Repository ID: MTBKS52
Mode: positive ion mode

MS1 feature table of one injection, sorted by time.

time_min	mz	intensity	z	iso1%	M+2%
12.14	158.003	2.3e1	-	-	-
12.15	436.251	5.3e1	-	-	-
12.16	184.984	3.4e1	-	-	-
12.17	597.255	4.7e1	-	-	-
12.17	499.306	3.1e1	-	-	-
12.18	580.260	4.4e1	-	-	-
12.18	296.127	2.5e1	-	-	-
12.19	480.275	7.5e1	1	32	-
12.19	478.284	1.7e1	-	-	-
12.19	143.962	2.9e1	-	-	-
12.19	337.261	2.7e1	-	-	-
12.19	186.951	1.5e1	-	-	-
12.20	223.987	1.8e1	-	-	-
12.20	595.214	1.8e1	-	-	-
12.21	261.219	1.9e1	-	-	-
12.22	335.240	5.3e1	-	-	-
12.23	433.209	5.5e1	-	-	-
12.23	140.991	2.1e1	-	-	-
12.24	240.095	2.4e1	-	-	-
12.25	415.199	4.4e1	-	-	-
12.25	113.019	2.1e1	-	-	-
12.25	295.212	2.1e1	-	-	-
12.32	130.972	1.6e1	-	-	-
12.33	128.955	2.0e1	-	-	-
12.34	186.967	2.9e1	-	-	-
12.34	112.520	2.4e1	-	-	-
12.35	158.963	3.8e1	-	-	-
12.35	130.969	1.6e1	-	-	-
12.36	415.202	2.6e1	1	28	-
12.36	261.217	1.8e1	-	-	-
12.36	156.987	1.6e1	-	-	-
12.38	433.209	2.6e1	-	-	-
12.41	507.243	2.9e1	-	-	-
12.42	223.979	1.4e1	-	-	-
12.45	523.310	1.7e1	-	-	-
12.50	145.955	2.2e1	-	-	-
12.50	243.875	1.4e1	-	-	-
12.51	100.513	5.0e1	-	-	-
12.53	335.246	2.0e1	-	-	-
12.53	112.521	1.9e1	-	-	-
12.53	241.879	1.5e1	-	-	-
12.55	141.959	3.4e1	-	-	-
12.56	412.178	1.5e1	-	-	-
12.57	301.128	2.9e1	-	-	-
12.57	340.337	1.7e1	-	-	-
12.57	101.076	1.6e1	-	-	-
12.57	139.990	6.3e1	-	-	-
12.59	149.023	5.5e1	-	-	-
12.59	158.960	3.6e1	-	-	-
12.59	110.023	3.0e1	-	-	-
12.61	158.004	2.6e1	-	-	-
12.62	113.970	2.8e1	-	-	-
12.62	241.872	1.7e1	-	-	-
12.63	301.129	2.3e1	-	-	-
12.64	158.964	3.4e1	-	-	-
12.64	137.963	1.4e1	-	-	-
12.65	340.344	2.4e1	-	-	-
12.68	100.017	1.4e1	-	-	-
12.68	143.961	4.5e1	-	-	-
12.69	113.968	2.0e1	-	-	-
12.69	145.959	1.7e1	-	-	-
12.70	546.286	4.8e1	-	-	-
12.71	184.983	4.3e1	-	-	-
12.71	580.280	2.1e1	-	-	-
12.74	588.316	3.7e1	-	-	-
12.75	243.876	1.9e1	-	-	-
12.76	622.317	4.3e1	-	-	-
12.76	128.954	1.5e1	-	-	-
12.77	429.292	2.2e1	-	-	-
12.77	158.004	1.9e1	-	-	-
12.77	303.675	1.7e1	-	-	-
12.79	186.969	2.8e1	-	-	-
12.81	158.962	3.4e1	-	-	-
12.82	184.983	4.7e1	-	-	-
12.82	100.017	1.6e1	-	-	-
12.82	137.967	1.5e1	-	-	-
12.82	472.219	1.4e1	-	-	-
12.90	263.229	2.2e1	-	-	-
12.90	490.242	1.7e1	-	-	-
12.90	565.163	5.5e1	1	36	54
12.90	532.227	4.1e1	-	-	-
12.90	562.170	2.6e1	-	-	-
12.90	154.988	2.1e1	-	-	-
12.90	263.223	1.6e1	-	-	-
12.92	473.228	7.8e1	-	-	-
12.92	140.994	3.0e1	-	-	-
12.92	1018.483	2.7e1	1	37	-
12.93	145.958	1.7e1	-	-	-
12.95	340.343	4.0e1	-	-	-
12.95	474.237	2.0e1	-	-	-
12.95	604.161	1.9e1	-	-	-
12.95	117.965	1.7e1	-	-	-
12.96	334.295	2.7e1	-	-	-
12.97	141.959	3.0e1	-	-	-
12.98	510.300	7.5e1	-	-	-
13.00	545.349	5.1e1	-	-	-
13.00	336.244	1.5e1	-	-	-
13.01	466.191	3.0e1	-	-	-
13.01	693.405	2.7e1	-	-	-
13.02	549.372	7.8e1	1	36	-
13.02	659.317	5.6e1	1	31	-
13.02	588.311	2.5e1	-	-	-
13.02	100.014	1.5e1	-	-	-
13.03	465.192	7.0e1	-	-	-
13.03	890.470	6.6e1	-	-	-
13.03	335.245	3.7e1	-	-	-
13.03	271.074	3.5e1	-	-	-
13.03	897.409	2.6e1	-	-	-
13.04	466.187	4.2e1	-	-	-
13.06	622.317	2.4e1	-	-	-
13.06	141.983	3.4e1	-	-	-
13.08	113.968	2.4e1	-	-	-
13.09	113.018	2.7e1	-	-	-
13.10	545.352	4.8e1	-	-	-
13.10	165.984	1.7e1	-	-	-
13.11	711.413	6.9e1	-	-	-
13.11	143.961	4.4e1	-	-	-
13.11	101.073	1.8e1	-	-	-
13.12	545.344	5.1e1	-	-	-
13.12	340.337	2.7e1	-	-	-
13.12	383.258	1.5e1	-	-	-
13.12	115.969	3.0e1	-	-	-
13.12	186.977	2.9e1	-	-	-
13.13	465.186	6.8e1	2	49	-
13.13	812.397	2.6e1	-	-	-
13.13	128.954	1.5e1	-	-	-
13.14	279.185	3.8e1	-	-	-
13.15	139.988	6.3e1	-	-	-
13.15	143.965	4.6e1	-	-	-
13.16	353.251	4.5e1	-	-	-
13.18	269.166	2.3e1	-	-	-
13.19	184.983	4.6e1	-	-	-
13.19	488.132	1.8e1	-	-	-
13.20	869.418	6.6e1	1	47	-
13.20	158.001	1.7e1	-	-	-
13.20	463.268	1.4e1	-	-	-
13.21	493.136	4.1e1	-	-	-
13.21	458.201	3.5e1	-	-	-
13.21	891.410	1.6e1	-	-	-
13.22	263.227	7.4e1	-	-	-
13.22	184.979	4.2e1	-	-	-
13.23	110.020	2.1e1	-	-	-
13.23	489.133	3.3e1	-	-	-
13.23	409.075	1.7e1	-	-	-
13.24	156.987	1.4e1	-	-	-
13.25	141.955	1.9e1	-	-	-
13.28	165.988	1.9e1	-	-	-
13.28	100.021	1.5e1	-	-	-
13.28	140.963	1.4e1	-	-	-
13.28	141.979	3.6e1	-	-	-
13.28	145.954	2.0e1	-	-	-
13.29	418.212	3.1e1	-	-	-
13.29	243.877	2.2e1	-	-	-
13.29	269.167	1.6e1	-	-	-
13.31	458.205	1.5e1	-	-	-
13.32	182.962	3.3e1	-	-	-
13.34	492.141	1.6e1	-	-	-
13.34	435.218	4.3e1	-	-	-
13.34	115.968	2.9e1	-	-	-
13.34	110.022	2.4e1	-	-	-
13.37	140.997	3.8e1	-	-	-
13.37	353.251	3.0e1	-	-	-
13.37	263.232	2.7e1	-	-	-
13.38	113.019	2.8e1	-	-	-
13.39	340.342	1.4e1	-	-	-
13.39	184.984	4.8e1	-	-	-
13.39	143.964	4.6e1	-	-	-
13.39	141.979	4.1e1	-	-	-
13.41	145.958	2.2e1	-	-	-
13.43	184.981	4.8e1	-	-	-
13.43	113.967	2.1e1	-	-	-
13.44	336.305	6.5e1	-	-	-
13.44	154.973	2.0e1	-	-	-
13.45	336.311	6.5e1	-	-	-
13.45	115.968	2.1e1	-	-	-
13.47	538.157	4.1e1	-	-	-
13.47	492.235	2.5e1	-	-	-
13.47	271.587	2.4e1	-	-	-
13.47	141.958	1.6e1	-	-	-
13.48	781.249	4.4e1	-	-	-
13.48	272.076	1.8e1	-	-	-
13.48	182.956	1.8e1	-	-	-
13.48	263.228	1.6e1	-	-	-
13.49	537.148	6.9e1	-	-	-
13.49	989.421	5.1e1	-	-	-
13.49	300.961	4.1e1	-	-	-
13.49	1043.329	1.9e1	-	-	-
13.50	528.294	7.2e1	-	-	-
13.50	271.084	6.9e1	-	-	-
13.50	491.243	6.5e1	-	-	-
13.50	918.440	4.7e1	-	-	-
13.50	509.248	4.5e1	-	-	-
13.50	709.159	3.6e1	-	-	-
13.50	580.167	3.4e1	-	-	-
13.50	514.277	3.2e1	-	-	-
13.50	502.191	2.4e1	-	-	-
13.50	1122.283	1.4e1	-	-	-
13.50	512.188	7.8e1	-	-	-
13.50	1019.361	7.2e1	1	59	-
13.50	291.596	4.7e1	-	-	-
